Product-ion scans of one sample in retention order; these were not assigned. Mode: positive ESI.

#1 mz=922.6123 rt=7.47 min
#	mz	Relative intensity (%)
1	247.9371	6
2	250.9129	7
3	309.2869	6
4	321.9315	14
5	433.9379	9
6	543.9709	7
7	565.9594	11
8	677.9741	24
9	789.9869	28
10	922.6172	100

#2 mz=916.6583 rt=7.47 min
#	mz	Relative intensity (%)
1	89.0605	13
2	247.9297	14
3	309.2780	100
4	310.2789	23
5	353.3049	9
6	565.9710	11
7	601.3073	13
8	677.9776	28
9	789.9904	40
10	916.6511	29

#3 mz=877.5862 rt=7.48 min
#	mz	Relative intensity (%)
1	89.0579	1
2	133.0850	2
3	177.1217	2
4	298.8606	1
5	309.2783	5
6	310.2801	6
7	403.2739	2
8	595.3256	2
9	873.6335	2
10	877.5861	100

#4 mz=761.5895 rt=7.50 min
#	mz	Relative intensity (%)
1	379.2821	14
2	381.2968	7
3	403.2814	100
4	404.2848	22

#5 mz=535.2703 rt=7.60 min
#	mz	Relative intensity (%)
1	419.2187	7
2	420.2218	5
3	433.1980	4
4	435.2484	10
5	447.2196	9
6	448.2222	3
7	507.2372	3
8	507.2796	6
9	533.3599	4
10	535.2694	100

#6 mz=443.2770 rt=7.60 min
#	mz	Relative intensity (%)
1	161.1321	5
2	163.0784	5
3	165.0911	7
4	177.1684	5
5	383.2643	7
6	427.3489	5
7	441.3006	8
8	441.3397	7
9	441.3720	5
10	443.2776	100

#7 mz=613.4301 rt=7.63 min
#	mz	Relative intensity (%)
1	83.0860	4
2	279.2307	4
3	281.2506	3
4	328.2293	7
5	330.2601	3
6	332.2181	3
7	595.5450	4
8	611.3629	3
9	611.4346	10
10	613.4315	100

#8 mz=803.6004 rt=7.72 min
#	mz	Relative intensity (%)
1	361.2711	7
2	393.3049	7
3	403.2870	7
4	405.2570	8
5	405.2998	100
6	406.3015	18
7	407.3130	7
8	421.2901	93
9	422.2962	12
10	423.3209	17

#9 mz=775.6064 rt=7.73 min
#	mz	Relative intensity (%)
1	393.2982	100
2	394.3006	23
3	395.3018	4
4	403.2879	3
5	405.2526	4
6	405.2989	61
7	406.3001	16

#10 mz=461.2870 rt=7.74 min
#	mz	Relative intensity (%)
1	81.0322	12
2	107.0833	12
3	133.1069	12
4	135.1216	10
5	165.0914	29
6	166.0092	11
7	401.2706	12
8	443.3525	31
9	459.3437	15
10	461.2874	100

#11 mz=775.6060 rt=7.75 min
#	mz	Relative intensity (%)
1	305.2471	4
2	393.2435	4
3	393.2972	100
4	394.3010	22
5	401.2695	7
6	403.2827	6
7	404.2869	3
8	405.2992	46
9	406.3009	10

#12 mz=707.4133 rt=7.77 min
#	mz	Relative intensity (%)
1	337.1045	100
2	338.1063	17
3	365.1368	11
4	366.1372	3
5	393.3034	5
6	401.2872	3

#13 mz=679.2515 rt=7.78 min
#	mz	Relative intensity (%)
1	337.1046	43
2	338.1033	13
3	365.0865	7
4	365.1345	100
5	366.1400	21
6	677.4039	5
7	677.4514	7

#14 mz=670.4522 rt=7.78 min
#	mz	Relative intensity (%)
1	117.0924	11
2	175.1359	21
3	332.2389	13
4	337.1167	12
5	365.1417	13
6	389.2531	9
7	667.5177	39
8	667.9849	23
9	668.5123	19
10	670.4583	100

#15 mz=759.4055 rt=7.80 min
#	mz	Relative intensity (%)
1	337.1035	100
2	338.1083	23
3	339.1013	5
4	365.1388	4
5	393.2971	6
6	445.2920	23
7	756.5722	9
8	757.5930	4

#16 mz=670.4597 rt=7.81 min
#	mz	Relative intensity (%)
1	117.0893	8
2	186.1206	7
3	215.1490	5
4	244.1687	5
5	273.1867	10
6	302.2065	9
7	667.5001	15
8	667.9837	19
9	668.4821	14
10	670.4556	100

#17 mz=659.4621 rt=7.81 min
#	mz	Relative intensity (%)
1	81.0315	26
2	117.0910	100
3	175.1295	58
4	186.1219	35
5	244.1624	24
6	371.2365	16
7	590.0192	14
8	656.5361	14
9	657.3724	23
10	657.4244	25

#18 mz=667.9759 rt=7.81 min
#	mz	Relative intensity (%)
1	117.0926	53
2	175.1310	24
3	186.1247	42
4	233.1755	38
5	311.2903	20
6	357.2702	24
7	358.2577	22
8	665.4364	100
9	666.4402	27
10	667.9799	59

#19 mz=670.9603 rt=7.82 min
#	mz	Relative intensity (%)
1	81.0303	5
2	117.0932	9
3	215.1475	8
4	233.1738	6
5	244.1629	5
6	667.5114	7
7	667.9828	8
8	668.5054	10
9	668.9876	9
10	670.9569	100

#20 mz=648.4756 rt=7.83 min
#	mz	Relative intensity (%)
1	117.0899	10
2	233.1746	4
3	337.1041	100
4	338.1090	10

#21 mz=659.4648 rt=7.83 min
#	mz	Relative intensity (%)
1	81.0296	23
2	117.0900	100
3	157.1243	17
4	175.1311	65
5	186.1232	38
6	215.1417	32
7	233.1758	35
8	244.1673	18
9	273.1848	19
10	465.3419	21

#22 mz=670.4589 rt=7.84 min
#	mz	Relative intensity (%)
1	117.0901	9
2	175.1323	7
3	186.1216	8
4	244.1552	7
5	273.1865	7
6	667.5068	9
7	667.9721	8
8	668.4726	10
9	668.5135	7
10	670.4563	100

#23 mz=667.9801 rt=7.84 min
#	mz	Relative intensity (%)
1	117.0913	100
2	186.1267	36
3	244.1634	26
4	273.1867	53
5	337.1046	25
6	389.2481	24
7	445.3110	24
8	447.3201	22
9	665.4399	72
10	666.4345	44

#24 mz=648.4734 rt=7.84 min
#	mz	Relative intensity (%)
1	117.0902	12
2	137.1072	4
3	175.1322	7
4	204.1537	3
5	233.1737	4
6	262.1958	4
7	337.1050	100
8	338.1064	18

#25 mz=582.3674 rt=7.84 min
#	mz	Relative intensity (%)
1	81.0318	10
2	87.0421	9
3	95.0469	7
4	99.0832	7
5	159.1001	9
6	533.3364	7
7	578.2042	6
8	579.4625	7
9	580.3950	18
10	582.3692	100

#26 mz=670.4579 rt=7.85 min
#	mz	Relative intensity (%)
1	117.0931	4
2	175.1291	5
3	273.1834	5
4	371.2449	5
5	659.9644	4
6	667.5071	6
7	667.9659	8
8	668.4263	4
9	668.4966	7
10	670.4568	100

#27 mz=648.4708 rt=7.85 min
#	mz	Relative intensity (%)
1	87.0440	4
2	99.0807	5
3	108.0846	5
4	117.0912	14
5	175.1344	12
6	204.1548	6
7	233.1753	10
8	291.2149	5
9	337.1040	100
10	338.1052	16

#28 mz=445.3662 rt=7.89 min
#	mz	Relative intensity (%)
1	85.1028	24
2	137.1771	23
3	159.1125	23
4	287.9663	18
5	409.3431	18
6	427.3595	35
7	443.2245	21
8	443.2859	18
9	443.3334	33
10	445.3615	100

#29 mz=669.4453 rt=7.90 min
#	mz	Relative intensity (%)
1	117.0940	20
2	186.1283	36
3	273.1861	26
4	274.8385	17
5	578.3286	16
6	664.5986	21
7	665.4348	17
8	666.4447	42
9	667.5044	19
10	669.4447	100

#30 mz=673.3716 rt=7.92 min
#	mz	Relative intensity (%)
1	166.1282	10
2	365.1390	13
3	407.2050	14
4	633.3975	8
5	669.9117	8
6	669.9595	23
7	670.4517	80
8	670.9573	59
9	671.4659	44
10	673.3735	100

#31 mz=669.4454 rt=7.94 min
#	mz	Relative intensity (%)
1	82.8688	14
2	133.0886	20
3	167.1401	11
4	302.2141	13
5	311.3060	13
6	563.3741	19
7	666.9726	16
8	667.4634	17
9	667.5088	21
10	669.4513	100

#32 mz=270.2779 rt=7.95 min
#	mz	Relative intensity (%)
1	115.0785	4
2	151.1461	5
3	183.0148	3
4	208.0360	3
5	250.1420	3
6	270.2802	100

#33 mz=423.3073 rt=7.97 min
#	mz	Relative intensity (%)
1	115.0773	8
2	134.9845	7
3	149.1477	7
4	159.0805	7
5	184.0784	8
6	250.8189	7
7	254.1978	7
8	255.0617	7
9	339.3127	10
10	423.3077	100

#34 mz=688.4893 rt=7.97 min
#	mz	Relative intensity (%)
1	117.0884	60
2	175.1328	82
3	186.1234	58
4	215.1379	100
5	244.1636	50
6	685.4211	58
7	685.4924	59
8	686.4371	39
9	686.4781	42
10	686.5334	49

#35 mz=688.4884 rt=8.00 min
#	mz	Relative intensity (%)
1	99.0809	14
2	117.0916	100
3	157.1252	16
4	175.1345	68
5	186.1230	34
6	215.1467	61
7	233.1733	32
8	244.1666	20
9	365.1385	14
10	685.5225	19

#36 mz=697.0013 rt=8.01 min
#	mz	Relative intensity (%)
1	117.0890	61
2	175.1327	65
3	186.1256	29
4	233.1717	19
5	273.1837	22
6	505.3346	22
7	603.4067	23
8	688.4915	26
9	688.9850	21
10	697.0061	100

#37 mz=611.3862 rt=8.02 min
#	mz	Relative intensity (%)
1	87.0427	33
2	311.2939	10
3	316.2119	10
4	335.2242	17
5	341.1920	10
6	588.3882	10
7	608.3940	15
8	608.9235	21
9	609.4122	26
10	611.3878	100

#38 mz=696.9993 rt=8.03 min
#	mz	Relative intensity (%)
1	117.0905	80
2	175.1319	74
3	186.1220	52
4	215.1442	42
5	233.1756	45
6	244.1655	33
7	273.1919	56
8	337.1040	32
9	688.4960	30
10	696.9990	100

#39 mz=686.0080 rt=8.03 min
#	mz	Relative intensity (%)
1	101.0949	22
2	117.0905	100
3	175.1303	24
4	186.1259	37
5	215.1458	25
6	244.1628	25
7	302.2063	22
8	349.2563	17
9	505.3082	23
10	563.3671	17

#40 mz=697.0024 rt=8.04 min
#	mz	Relative intensity (%)
1	117.0923	72
2	175.1340	91
3	186.1246	96
4	233.1733	48
5	244.1681	69
6	273.1834	34
7	311.2952	90
8	563.3715	37
9	679.4617	51
10	696.9954	100

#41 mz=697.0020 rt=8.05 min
#	mz	Relative intensity (%)
1	117.0911	39
2	175.1303	34
3	215.1427	38
4	233.1722	35
5	244.1678	31
6	273.1868	37
7	337.0998	30
8	688.4965	36
9	695.4813	33
10	697.0012	100

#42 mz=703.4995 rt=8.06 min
#	mz	Relative intensity (%)
1	337.1074	6
2	365.1320	32
3	366.1317	10
4	698.0186	6
5	699.4778	24
6	699.9811	100
7	700.4816	79
8	700.9830	18
9	701.4551	7
10	703.4921	15

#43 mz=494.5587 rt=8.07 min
#	mz	Relative intensity (%)
1	101.0739	77
2	107.0880	87
3	126.1219	100
4	149.0905	74
5	170.9914	71
6	195.1327	94
7	201.1544	77
8	243.2900	81
9	284.8088	71
10	443.2843	74

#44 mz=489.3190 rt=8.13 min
#	mz	Relative intensity (%)
1	81.0981	8
2	147.1131	7
3	157.1249	7
4	174.0725	8
5	429.3002	11
6	447.0949	8
7	486.3398	8
8	487.3329	11
9	487.3649	13
10	489.3207	100

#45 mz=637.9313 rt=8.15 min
#	mz	Relative intensity (%)
1	87.0426	88
2	145.0893	23
3	200.1195	37
4	229.1456	26
5	258.1596	28
6	311.2982	31
7	337.1055	43
8	634.5153	29
9	635.4614	42
10	637.9402	100

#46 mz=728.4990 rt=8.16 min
#	mz	Relative intensity (%)
1	87.0446	6
2	117.0904	8
3	175.1302	11
4	233.1740	7
5	337.1051	9
6	724.6031	12
7	725.5895	5
8	726.0226	11
9	726.5236	12
10	728.4996	100

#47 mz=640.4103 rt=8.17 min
#	mz	Relative intensity (%)
1	81.0299	9
2	87.0426	25
3	197.1233	7
4	325.1924	10
5	337.1028	9
6	637.4670	7
7	637.9302	18
8	638.3675	7
9	638.4329	20
10	640.4105	100

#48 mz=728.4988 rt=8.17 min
#	mz	Relative intensity (%)
1	117.0902	11
2	175.1312	5
3	186.1262	4
4	244.1667	7
5	337.1047	6
6	724.6035	6
7	725.6063	7
8	726.0239	23
9	726.5328	14
10	728.4987	100

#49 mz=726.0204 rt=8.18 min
#	mz	Relative intensity (%)
1	117.0918	57
2	175.1320	52
3	233.1768	25
4	337.1034	26
5	593.3183	26
6	621.3251	44
7	723.3958	100
8	723.6046	85
9	724.4005	29
10	726.0271	66

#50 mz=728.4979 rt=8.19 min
#	mz	Relative intensity (%)
1	117.0906	10
2	175.1323	9
3	244.1683	5
4	273.1850	6
5	389.2515	7
6	717.5180	4
7	718.0073	3
8	726.0228	19
9	726.5247	18
10	728.4992	100

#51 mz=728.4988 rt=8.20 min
#	mz	Relative intensity (%)
1	81.0302	3
2	117.0911	3
3	175.1319	3
4	233.1758	3
5	244.1658	6
6	273.1846	5
7	718.0091	3
8	726.0187	11
9	726.5197	8
10	728.4984	100

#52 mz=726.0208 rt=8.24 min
#	mz	Relative intensity (%)
1	117.0901	88
2	233.1752	31
3	244.1667	28
4	331.2201	33
5	621.3260	28
6	722.5861	72
7	723.3834	69
8	723.4794	30
9	723.5539	29
10	726.0208	100

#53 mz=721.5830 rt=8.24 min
#	mz	Relative intensity (%)
1	117.0916	30
2	175.1313	16
3	186.1228	37
4	215.1449	19
5	244.1620	22
6	273.1897	19
7	337.0990	18
8	563.3758	16
9	680.4523	11
10	721.5864	100

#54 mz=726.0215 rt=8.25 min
#	mz	Relative intensity (%)
1	117.0894	52
2	175.1324	35
3	215.1478	25
4	233.1717	33
5	244.1647	28
6	722.5868	37
7	723.4066	38
8	723.5970	51
9	724.3990	27
10	726.0197	100

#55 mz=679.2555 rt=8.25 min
#	mz	Relative intensity (%)
1	187.1583	3
2	337.1059	73
3	338.1094	10
4	341.1619	5
5	365.0565	3
6	365.1356	100
7	366.1395	23
8	676.8699	4
9	677.4031	11
10	677.4630	5

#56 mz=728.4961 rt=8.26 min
#	mz	Relative intensity (%)
1	87.0453	5
2	117.0896	7
3	175.1279	5
4	244.1643	8
5	273.1901	9
6	302.2073	5
7	725.5087	5
8	726.0172	15
9	726.5167	10
10	728.4977	100

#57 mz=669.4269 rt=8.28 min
#	mz	Relative intensity (%)
1	87.0429	23
2	200.1195	8
3	203.1331	5
4	229.1416	5
5	599.4220	8
6	600.4275	5
7	666.5336	5
8	666.9531	25
9	667.4519	18
10	669.4311	100

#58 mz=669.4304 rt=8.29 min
#	mz	Relative intensity (%)
1	87.0443	21
2	117.0893	5
3	200.1203	5
4	203.1246	5
5	229.1477	5
6	599.4221	6
7	600.4388	5
8	666.9520	42
9	667.4638	14
10	669.4313	100

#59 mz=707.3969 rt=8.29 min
#	mz	Relative intensity (%)
1	108.0862	11
2	117.0869	11
3	175.1304	21
4	233.1767	11
5	337.0942	12
6	365.1344	100
7	366.1365	30
8	703.6252	12
9	705.4626	12
10	707.3984	89

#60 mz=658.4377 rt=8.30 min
#	mz	Relative intensity (%)
1	81.0301	10
2	87.0429	100
3	200.1225	33
4	203.1277	26
5	261.1652	15
6	337.1028	14
7	654.9229	13
8	655.4773	23
9	656.4232	15
10	658.4377	18

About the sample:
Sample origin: Homo sapiens
Instrument: maXis
Study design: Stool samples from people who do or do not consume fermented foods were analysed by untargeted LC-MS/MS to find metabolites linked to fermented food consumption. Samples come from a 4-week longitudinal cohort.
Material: feces
Study: Danone fermentation study
Keywords: fecal, fermentation, fermented foods
